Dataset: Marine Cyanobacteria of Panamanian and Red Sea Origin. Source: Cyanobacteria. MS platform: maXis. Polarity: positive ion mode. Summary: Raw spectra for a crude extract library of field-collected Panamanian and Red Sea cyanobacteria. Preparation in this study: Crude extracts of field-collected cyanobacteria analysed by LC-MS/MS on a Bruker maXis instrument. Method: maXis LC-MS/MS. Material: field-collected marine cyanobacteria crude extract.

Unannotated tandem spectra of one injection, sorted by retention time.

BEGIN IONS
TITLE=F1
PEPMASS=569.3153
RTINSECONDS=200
239.1305 8
293.1140 6
311.1407 5
336.0112 9
569.3117 100
END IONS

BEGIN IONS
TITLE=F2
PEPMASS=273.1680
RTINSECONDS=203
137.1071 6
174.0901 6
181.0652 6
244.1389 7
262.1474 6
271.1374 5
273.1672 100
END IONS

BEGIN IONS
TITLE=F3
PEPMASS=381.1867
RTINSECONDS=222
156.1374 45
183.1497 100
184.1570 13
197.0764 8
199.1316 7
205.1295 10
237.1131 7
379.1653 10
END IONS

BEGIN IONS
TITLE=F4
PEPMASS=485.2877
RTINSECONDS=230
199.1489 47
412.2928 100
414.2920 51
430.2961 72
449.3044 46
453.2238 45
466.3158 72
470.2891 55
483.2476 60
483.2970 52
END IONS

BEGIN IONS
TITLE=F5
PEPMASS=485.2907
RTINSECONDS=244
337.2514 60
412.2848 100
413.2742 37
430.2988 36
431.2945 28
448.3042 36
466.3130 65
467.3188 31
470.2916 50
485.2890 85
END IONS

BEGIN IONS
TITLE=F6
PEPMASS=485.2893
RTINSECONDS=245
209.1333 73
319.2425 71
337.2530 71
338.2576 38
412.2855 100
413.2766 68
430.2943 100
466.3192 79
467.3291 39
485.2866 75
END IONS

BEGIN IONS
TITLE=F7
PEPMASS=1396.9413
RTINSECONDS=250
412.2838 30
430.2957 54
431.2984 20
448.3055 59
449.3083 14
466.3175 100
467.3202 28
931.6241 65
932.6290 41
933.6322 15
END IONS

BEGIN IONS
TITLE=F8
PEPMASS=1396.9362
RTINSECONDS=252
412.2810 24
430.2953 67
431.2990 24
448.3062 46
449.3095 16
466.3160 100
467.3191 33
931.6206 67
932.6258 35
933.6306 15
END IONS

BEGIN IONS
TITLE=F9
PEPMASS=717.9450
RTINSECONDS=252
337.2549 27
412.2828 93
413.2888 43
430.2949 41
466.3178 43
467.3170 20
488.2954 21
504.2632 100
505.2664 30
717.9431 31
END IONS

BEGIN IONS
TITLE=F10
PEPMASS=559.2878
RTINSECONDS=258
127.0407 7
249.0361 5
337.1533 9
389.6628 8
506.2877 7
535.3188 8
557.2930 7
559.2855 100
END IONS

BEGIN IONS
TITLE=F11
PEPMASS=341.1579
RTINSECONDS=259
121.1020 6
192.0713 6
223.0897 12
237.1051 12
240.2301 17
241.1081 7
288.0474 6
317.0949 6
321.1914 6
341.1581 100
END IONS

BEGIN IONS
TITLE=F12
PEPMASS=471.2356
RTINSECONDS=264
158.0282 6
173.1231 7
227.0859 6
242.0612 6
307.1085 5
374.2215 6
416.1707 6
450.6746 6
469.2946 7
471.2337 100
END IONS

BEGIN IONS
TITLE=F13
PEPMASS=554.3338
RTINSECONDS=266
135.0813 49
161.0945 31
223.1328 26
267.1591 91
268.1573 23
310.1392 39
311.1874 36
312.1837 27
537.3057 100
539.3047 26
END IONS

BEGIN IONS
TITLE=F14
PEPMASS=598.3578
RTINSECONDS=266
133.0860 43
135.0811 57
223.1355 33
267.1615 91
311.1825 33
355.2103 51
549.8467 26
581.3326 75
582.3325 54
598.3604 100
END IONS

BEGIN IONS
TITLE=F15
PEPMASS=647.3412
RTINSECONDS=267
333.2356 3
423.2173 3
426.2146 2
438.1933 2
462.0394 4
644.3536 4
647.3397 100
END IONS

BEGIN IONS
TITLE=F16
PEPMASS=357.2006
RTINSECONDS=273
127.0766 8
237.1106 15
241.1011 6
324.2886 5
355.1712 100
END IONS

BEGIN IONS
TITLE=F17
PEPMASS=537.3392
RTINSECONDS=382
105.0661 7
149.0175 7
186.0860 10
233.0740 8
239.1276 8
246.9709 7
359.2168 8
498.1009 7
507.5105 7
537.3417 100
END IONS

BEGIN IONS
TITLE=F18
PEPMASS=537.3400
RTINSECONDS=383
153.8486 6
183.0807 5
186.0894 4
215.0870 6
340.6502 5
468.7105 4
498.4925 4
537.3406 100
END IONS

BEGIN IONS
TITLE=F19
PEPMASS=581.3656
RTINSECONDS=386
167.9960 5
195.0987 4
325.1276 6
367.1224 5
437.2735 5
581.3633 100
END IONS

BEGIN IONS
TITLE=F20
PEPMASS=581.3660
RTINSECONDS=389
243.1228 4
248.0045 5
347.1586 4
369.2104 5
426.9905 4
509.5739 5
537.5306 5
581.3647 100
END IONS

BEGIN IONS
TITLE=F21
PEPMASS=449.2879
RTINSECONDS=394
156.0781 4
163.1073 5
222.9689 7
304.1200 7
419.1781 4
449.2879 100
END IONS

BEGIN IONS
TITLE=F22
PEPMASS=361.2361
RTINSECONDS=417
233.1558 3
335.1535 2
348.2236 3
359.2144 4
361.2351 100
END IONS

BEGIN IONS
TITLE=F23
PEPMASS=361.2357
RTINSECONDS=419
97.1033 6
361.2356 100
END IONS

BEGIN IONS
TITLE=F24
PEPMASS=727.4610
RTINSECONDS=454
381.2391 5
724.9729 6
725.5272 5
727.4591 100
END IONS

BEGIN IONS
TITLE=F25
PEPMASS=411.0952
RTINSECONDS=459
109.0975 8
133.0642 7
152.8951 9
245.0913 6
271.1509 9
355.2246 6
357.0671 8
373.7595 8
408.2682 10
411.0929 100
END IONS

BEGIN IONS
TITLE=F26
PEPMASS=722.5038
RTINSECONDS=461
323.1866 27
419.1781 39
421.0981 35
423.2269 18
689.2206 27
705.4740 33
706.4763 25
722.5004 100
END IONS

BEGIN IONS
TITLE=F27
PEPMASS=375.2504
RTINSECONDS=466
149.0683 9
289.1486 10
317.2012 5
326.9445 8
353.2007 11
371.2102 5
375.2498 100
END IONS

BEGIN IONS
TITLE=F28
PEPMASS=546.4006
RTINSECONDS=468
147.0916 16
191.1415 15
199.0995 14
247.2043 33
335.2473 21
403.2308 30
404.2319 16
529.3707 100
530.3781 56
546.3998 67
END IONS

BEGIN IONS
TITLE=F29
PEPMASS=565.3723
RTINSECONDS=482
149.0269 7
181.0524 6
207.0744 8
293.1725 100
294.1773 27
295.1662 6
333.0898 7
383.1180 8
505.0641 5
565.3657 20
END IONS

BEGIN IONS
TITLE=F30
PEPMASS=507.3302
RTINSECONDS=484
137.0722 8
209.0801 12
267.1646 7
365.7141 8
381.1816 10
393.1412 7
445.3035 9
451.2238 7
489.2806 7
507.3301 100
END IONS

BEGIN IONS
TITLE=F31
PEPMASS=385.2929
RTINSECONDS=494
115.0513 6
126.0607 8
162.9714 6
197.0785 8
290.2183 7
291.0287 6
313.1723 6
347.2466 6
348.3089 6
385.2925 100
END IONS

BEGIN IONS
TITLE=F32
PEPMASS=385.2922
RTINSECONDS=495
106.9726 8
109.0644 7
109.1039 8
302.1220 7
313.0987 9
339.2290 7
345.2203 10
348.2736 9
385.2923 100
END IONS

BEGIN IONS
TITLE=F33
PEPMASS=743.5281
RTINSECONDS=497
133.0863 6
429.1066 7
604.0754 7
743.5262 100
END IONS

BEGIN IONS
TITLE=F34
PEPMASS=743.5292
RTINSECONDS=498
134.1170 2
293.2516 2
321.2497 2
343.2223 2
349.1756 1
642.2188 2
711.4899 1
741.4768 2
741.9476 1
743.5273 100
END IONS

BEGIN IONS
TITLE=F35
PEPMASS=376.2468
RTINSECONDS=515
109.0331 6
128.9961 7
155.1065 8
169.0958 7
234.1071 6
291.0150 7
309.1778 10
326.7215 8
327.1877 7
376.2469 100
END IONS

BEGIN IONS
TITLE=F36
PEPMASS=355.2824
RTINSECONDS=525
118.0865 5
137.0599 4
137.0966 5
165.0967 5
169.1242 6
177.1234 6
234.0644 6
333.2459 6
353.2774 4
355.2821 100
END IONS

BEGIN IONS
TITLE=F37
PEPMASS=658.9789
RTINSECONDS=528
134.9760 13
192.0946 14
264.0211 12
265.0268 12
270.0650 15
351.0946 14
352.0490 12
395.0356 13
523.0352 20
658.9818 100
END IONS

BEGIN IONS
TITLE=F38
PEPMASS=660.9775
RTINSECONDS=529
134.9763 13
228.0446 12
242.0634 12
264.0266 18
352.0574 12
390.0314 20
426.0089 11
559.0134 12
658.9793 44
660.9758 100
END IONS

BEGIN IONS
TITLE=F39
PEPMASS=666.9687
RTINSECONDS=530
265.0349 13
301.9937 8
308.2119 9
314.2007 8
425.9994 7
427.9882 11
662.9724 14
663.9737 23
664.9705 100
666.9692 38
END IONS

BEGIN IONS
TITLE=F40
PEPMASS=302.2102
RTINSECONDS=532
107.0821 8
121.0992 10
146.1086 7
149.1317 9
175.1147 10
187.1472 7
207.1357 8
257.2319 10
285.2223 8
302.2094 100
END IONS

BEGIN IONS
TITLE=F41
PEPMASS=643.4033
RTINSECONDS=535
319.2281 17
325.2008 8
341.1783 100
342.1834 18
343.1832 8
348.3600 7
359.1925 8
398.2009 8
450.9872 8
641.4046 7
END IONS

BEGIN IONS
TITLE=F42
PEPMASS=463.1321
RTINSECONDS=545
207.0323 27
223.0635 86
224.0651 40
225.0419 91
281.0515 56
297.0806 41
299.0632 100
300.0624 37
355.0692 27
372.1028 23
END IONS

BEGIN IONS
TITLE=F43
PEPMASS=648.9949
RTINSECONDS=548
109.1034 9
228.0594 10
267.0495 12
557.0347 10
559.0381 14
611.0195 13
613.0164 11
646.0007 22
646.9949 100
648.9937 71
END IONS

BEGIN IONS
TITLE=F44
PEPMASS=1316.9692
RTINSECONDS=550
595.0273 24
597.0217 29
632.9996 35
635.0007 29
636.9976 23
668.9786 100
669.9798 29
670.9743 82
671.9797 28
672.9684 31
END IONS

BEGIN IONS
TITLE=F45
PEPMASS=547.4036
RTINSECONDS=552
293.1788 49
294.1788 13
311.1887 100
312.1912 22
329.2007 31
330.2017 9
463.2093 6
533.2742 5
545.4033 80
547.3981 15
END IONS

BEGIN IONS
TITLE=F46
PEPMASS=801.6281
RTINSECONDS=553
293.1783 38
294.1815 14
311.1906 100
312.1915 27
329.1983 46
330.2077 18
547.4044 89
548.4100 30
549.4058 18
550.4282 12
END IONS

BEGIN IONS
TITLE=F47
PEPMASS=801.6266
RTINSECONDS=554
293.1768 32
294.1781 11
311.1904 100
312.1921 14
329.1989 34
330.2049 8
333.2354 10
547.4036 61
548.4081 27
549.4117 10
END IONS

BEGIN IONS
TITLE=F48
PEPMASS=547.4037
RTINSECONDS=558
293.1789 83
294.1815 17
311.1903 100
312.1888 37
329.1995 40
421.2323 10
522.2581 11
545.3677 12
545.3993 17
547.4037 34
END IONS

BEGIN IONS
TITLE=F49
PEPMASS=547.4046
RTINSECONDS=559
293.1787 64
294.1801 16
311.1887 100
312.1912 26
329.2015 39
330.2049 14
521.2556 8
533.2863 8
545.3948 18
547.3998 34
END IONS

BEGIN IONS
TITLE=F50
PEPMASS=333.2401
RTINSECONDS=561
137.0940 9
152.1071 12
224.1274 100
239.2370 39
240.2387 17
275.2657 14
313.2743 63
314.2779 8
329.2020 7
333.2379 54
END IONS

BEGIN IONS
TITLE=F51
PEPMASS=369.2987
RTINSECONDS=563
106.0847 9
121.1049 7
145.0577 7
149.1341 7
183.1129 11
198.0487 7
354.3294 9
355.0625 10
367.1996 8
369.2980 100
END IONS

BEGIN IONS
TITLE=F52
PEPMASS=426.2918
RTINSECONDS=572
125.8330 20
169.0661 14
327.2263 16
351.3235 15
383.2392 16
384.1946 17
384.2323 32
385.2521 41
423.2647 15
426.2926 100
END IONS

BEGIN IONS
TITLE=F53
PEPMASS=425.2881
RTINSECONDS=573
134.1054 7
157.1043 7
323.2545 7
327.2213 9
383.2356 11
384.2454 7
387.2517 6
422.2591 9
423.2034 8
425.2869 100
END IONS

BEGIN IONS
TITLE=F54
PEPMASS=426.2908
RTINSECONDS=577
134.0941 17
136.0658 18
223.9143 18
295.1453 25
319.1968 26
382.3329 18
385.2481 15
387.2656 26
424.3801 26
426.2930 100
END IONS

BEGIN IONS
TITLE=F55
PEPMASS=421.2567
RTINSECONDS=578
91.0109 2
125.0578 3
153.0542 7
154.0588 3
171.1389 9
172.1412 5
309.1329 2
319.1880 3
419.2340 2
421.2569 100
END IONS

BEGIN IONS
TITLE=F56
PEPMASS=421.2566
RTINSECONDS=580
131.0236 4
153.0539 11
171.0638 6
171.1366 27
359.2243 4
378.2220 4
383.2377 4
401.2349 4
419.3260 3
421.2557 100
END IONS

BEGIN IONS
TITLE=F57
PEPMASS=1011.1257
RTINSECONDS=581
109.0998 4
557.6812 4
659.4389 11
660.4360 5
681.4117 100
681.5197 6
681.9120 30
682.4185 47
682.9081 7
683.4268 10
END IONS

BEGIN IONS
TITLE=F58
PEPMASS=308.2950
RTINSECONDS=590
123.1184 6
128.1055 9
149.1339 6
179.1746 8
198.1872 6
233.2271 5
251.2362 13
252.2331 8
263.2368 7
308.2953 100
END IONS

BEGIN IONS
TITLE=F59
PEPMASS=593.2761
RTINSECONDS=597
278.2862 17
339.2888 16
460.2323 10
531.2311 10
533.2552 23
576.5351 14
590.3652 22
591.2568 11
591.3675 23
593.2740 100
END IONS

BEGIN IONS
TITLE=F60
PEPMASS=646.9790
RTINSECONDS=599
108.9606 9
390.0437 12
426.0147 10
428.0193 11
463.9979 12
501.9808 10
611.0051 14
643.9850 13
644.9814 100
646.9803 81
END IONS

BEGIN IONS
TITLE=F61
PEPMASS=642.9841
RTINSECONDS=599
214.0335 22
265.0652 25
426.0235 43
469.0682 23
470.0625 25
497.9768 24
543.0148 31
578.9854 28
609.0009 29
642.9818 100
END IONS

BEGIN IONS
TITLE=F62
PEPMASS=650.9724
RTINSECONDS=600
390.0479 9
392.0371 12
435.0864 11
465.9983 9
473.0646 11
545.0162 10
646.9735 21
647.9791 61
648.9773 100
650.9720 55
END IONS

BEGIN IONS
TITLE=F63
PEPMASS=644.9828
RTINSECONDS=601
229.0764 16
265.0520 19
390.0472 24
426.0235 17
463.9996 15
499.9689 16
543.0126 16
545.0173 15
642.9810 46
644.9794 100
END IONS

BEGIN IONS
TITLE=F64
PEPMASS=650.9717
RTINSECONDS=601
143.0853 15
255.0694 11
267.0519 14
510.0299 11
545.0096 11
612.9893 18
635.2811 17
647.9776 48
648.9745 100
650.9702 44
END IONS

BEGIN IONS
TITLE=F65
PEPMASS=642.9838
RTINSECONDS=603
254.0668 20
265.0527 20
390.0483 49
426.0219 24
428.0201 28
433.0912 23
497.9746 31
499.9735 29
607.0099 19
642.9852 100
END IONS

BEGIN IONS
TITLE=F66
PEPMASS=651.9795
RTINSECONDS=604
151.0276 11
392.0428 14
428.0169 10
430.0182 11
547.0135 11
613.0007 21
618.9597 11
648.9749 100
649.9783 51
651.9749 12
END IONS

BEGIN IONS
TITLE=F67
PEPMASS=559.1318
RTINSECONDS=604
223.0640 7
224.0659 5
225.0405 5
285.0111 4
301.0576 4
357.0604 4
372.1002 5
373.0999 7
374.0976 8
559.1329 100
END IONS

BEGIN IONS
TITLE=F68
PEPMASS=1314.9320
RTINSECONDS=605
595.0095 35
628.9915 24
630.9868 52
632.9852 51
664.9675 28
666.9656 100
667.9664 31
668.9627 95
669.9616 30
670.9578 60
END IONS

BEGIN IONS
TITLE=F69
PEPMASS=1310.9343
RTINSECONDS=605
593.0137 28
595.0109 34
628.9918 32
630.9851 64
632.9873 36
664.9662 47
666.9647 98
667.9653 31
668.9617 100
670.9619 34
END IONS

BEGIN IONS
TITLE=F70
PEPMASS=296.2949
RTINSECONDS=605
109.1016 4
117.0881 4
123.1200 4
211.2398 4
221.2243 5
239.2362 35
257.2472 100
258.2526 22
275.2584 19
296.2941 30
END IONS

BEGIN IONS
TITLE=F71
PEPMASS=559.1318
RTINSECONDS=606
223.0632 4
225.0618 3
227.0381 3
301.0560 3
301.2107 18
357.0696 5
372.1042 5
373.0972 7
374.1021 4
559.1321 100
END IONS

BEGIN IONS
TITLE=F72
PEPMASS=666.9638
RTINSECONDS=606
320.0350 29
485.0846 59
487.0798 42
521.0614 44
523.0592 39
628.9888 60
630.9861 100
631.9887 29
632.9847 55
666.9593 68
END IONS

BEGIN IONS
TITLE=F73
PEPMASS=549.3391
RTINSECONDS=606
223.0610 11
225.0482 12
285.0057 17
295.1908 10
313.2045 12
371.0981 50
377.1952 14
533.2801 11
547.3810 11
549.3395 100
END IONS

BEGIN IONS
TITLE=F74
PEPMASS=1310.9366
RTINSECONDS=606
597.0109 27
628.9831 20
630.9865 62
632.9802 26
664.9655 33
665.9670 18
666.9625 100
668.9611 53
669.9619 26
670.9568 41
END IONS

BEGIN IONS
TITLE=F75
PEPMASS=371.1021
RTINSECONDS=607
265.0195 15
266.9982 35
268.9773 21
285.0101 60
286.0075 19
299.0633 22
355.0704 100
356.0703 37
357.0695 25
371.1046 19
END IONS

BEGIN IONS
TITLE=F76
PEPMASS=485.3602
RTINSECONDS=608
134.0964 8
137.0675 8
149.0208 11
325.2101 7
417.0181 10
443.2842 10
482.4136 13
483.3333 11
483.4250 12
485.3576 100
END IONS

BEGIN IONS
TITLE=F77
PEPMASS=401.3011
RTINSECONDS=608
193.8726 8
314.2786 7
361.2514 19
362.2522 9
363.2709 13
367.3055 7
373.1872 8
380.2732 7
399.2173 8
401.3011 100
END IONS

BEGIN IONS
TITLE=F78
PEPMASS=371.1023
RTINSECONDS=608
266.9984 32
268.9776 13
281.0498 13
285.0110 69
286.0108 17
299.0606 18
355.0705 100
356.0711 28
357.0667 25
371.1018 17
END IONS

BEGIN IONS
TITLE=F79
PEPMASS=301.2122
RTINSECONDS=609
117.0933 8
239.2350 9
240.2433 11
257.2459 48
258.2507 100
259.2542 14
276.2635 22
299.1478 8
299.2387 13
301.2122 38
END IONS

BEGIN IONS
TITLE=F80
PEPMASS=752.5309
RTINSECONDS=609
140.0349 22
158.0445 20
176.0546 100
177.0599 23
313.2716 10
409.3099 8
497.2973 6
634.3958 7
734.5161 7
752.5284 30
END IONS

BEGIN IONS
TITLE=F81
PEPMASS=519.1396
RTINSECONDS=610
149.0451 39
167.0535 22
281.0511 90
299.0619 100
300.0606 26
301.0609 39
415.0345 39
503.1068 39
516.3270 96
517.3331 71
END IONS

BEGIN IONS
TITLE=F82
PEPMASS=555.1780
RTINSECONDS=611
223.0638 50
225.0441 40
281.0501 23
285.0111 25
299.0636 29
301.2115 42
355.0706 28
371.1022 100
372.1010 36
373.1001 26
END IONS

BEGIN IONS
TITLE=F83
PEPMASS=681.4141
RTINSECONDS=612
243.1389 7
401.3235 9
418.2789 8
500.3976 11
603.3769 12
677.5651 15
678.5727 15
679.3169 7
679.4525 8
681.4117 100
END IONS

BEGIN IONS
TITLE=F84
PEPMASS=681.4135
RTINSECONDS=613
277.1517 7
319.1910 6
418.2754 7
622.3909 7
663.4306 7
677.5643 7
678.5757 16
679.3775 7
679.5677 9
681.4125 100
END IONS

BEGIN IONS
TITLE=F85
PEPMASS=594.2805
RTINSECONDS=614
313.2714 42
339.2865 27
505.2255 31
533.2537 100
534.2564 42
576.5376 32
577.5310 24
590.2471 26
591.2536 41
594.2777 77
END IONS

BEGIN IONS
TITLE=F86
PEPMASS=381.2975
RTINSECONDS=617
185.0101 8
189.0061 7
337.1548 6
339.1835 18
340.1960 6
341.1767 14
357.1970 10
359.1908 7
379.2895 11
381.2985 100
END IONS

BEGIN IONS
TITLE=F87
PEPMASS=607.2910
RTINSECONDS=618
327.2266 20
339.2307 5
460.2221 8
461.2340 7
533.2552 27
534.2582 10
535.2689 24
536.2688 7
561.2524 6
607.2925 100
END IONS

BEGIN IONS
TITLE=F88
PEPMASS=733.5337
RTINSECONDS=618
129.0551 6
236.1489 7
378.2568 11
399.2610 6
423.2873 7
500.3927 8
660.5116 8
731.3063 6
731.4925 6
733.5309 100
END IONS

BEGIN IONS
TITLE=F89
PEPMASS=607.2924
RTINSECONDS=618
327.2268 10
460.2249 5
461.2255 4
507.2680 4
533.2546 23
534.2579 9
535.2692 19
536.2730 6
604.4985 3
607.2921 100
END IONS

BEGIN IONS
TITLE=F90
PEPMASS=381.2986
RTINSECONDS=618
116.0700 6
130.9983 5
174.9895 10
185.0125 6
189.0067 6
339.1836 10
341.1783 9
357.1960 11
379.3044 5
381.2976 100
END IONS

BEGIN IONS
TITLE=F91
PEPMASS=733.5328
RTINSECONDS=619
378.2637 14
381.2948 7
500.3810 6
660.5167 12
661.5266 9
673.4677 8
729.5453 12
730.4645 12
731.4564 11
733.5316 100
END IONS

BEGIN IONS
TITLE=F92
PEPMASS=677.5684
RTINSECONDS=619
109.0996 8
146.0822 6
159.0794 6
253.1356 5
261.2234 5
345.1684 5
393.2866 7
397.2436 12
649.3082 7
677.5698 100
END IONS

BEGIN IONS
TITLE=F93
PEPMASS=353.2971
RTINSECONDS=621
109.0990 11
231.2070 7
247.2608 6
293.2469 13
303.3176 7
304.7822 8
336.3282 7
338.2621 8
351.2711 46
353.2920 100
END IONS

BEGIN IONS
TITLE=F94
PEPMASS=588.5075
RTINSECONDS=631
306.2770 100
307.2801 35
307.3363 7
315.2912 7
316.2136 7
359.0656 7
359.2579 7
385.2586 7
585.3632 8
588.5117 30
END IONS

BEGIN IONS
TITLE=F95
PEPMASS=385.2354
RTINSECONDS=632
109.0996 8
130.0758 8
140.9765 7
284.2957 84
285.2975 20
367.3431 10
382.4056 9
383.2850 9
383.4184 7
385.2337 100
END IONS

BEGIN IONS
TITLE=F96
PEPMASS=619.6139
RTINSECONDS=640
310.3116 100
311.3130 31
312.3186 7
339.2881 6
420.2295 4
545.2563 23
546.2568 4
564.2684 6
573.2506 12
603.5337 7
END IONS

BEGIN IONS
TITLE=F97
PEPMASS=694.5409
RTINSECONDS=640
299.1252 9
332.2948 40
334.2891 15
382.4056 14
385.2358 100
386.2403 14
387.2440 12
389.2792 12
691.4764 13
692.4371 10
END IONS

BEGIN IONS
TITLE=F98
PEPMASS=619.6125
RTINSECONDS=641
310.3100 100
311.3130 20
312.3134 3
339.2911 8
545.2534 18
546.2555 5
563.2457 4
573.2512 6
574.2485 3
605.2775 5
END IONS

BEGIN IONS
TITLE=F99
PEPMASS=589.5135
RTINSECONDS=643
293.1932 20
310.3094 26
506.3535 20
545.2778 15
564.2898 16
577.5327 16
587.3529 15
587.4120 87
587.4878 16
589.5123 100
END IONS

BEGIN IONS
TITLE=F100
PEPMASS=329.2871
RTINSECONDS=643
131.0851 45
133.1000 47
147.1171 36
148.1201 50
159.1161 44
161.1291 70
187.1506 40
201.1563 43
285.2207 100
286.2201 38
END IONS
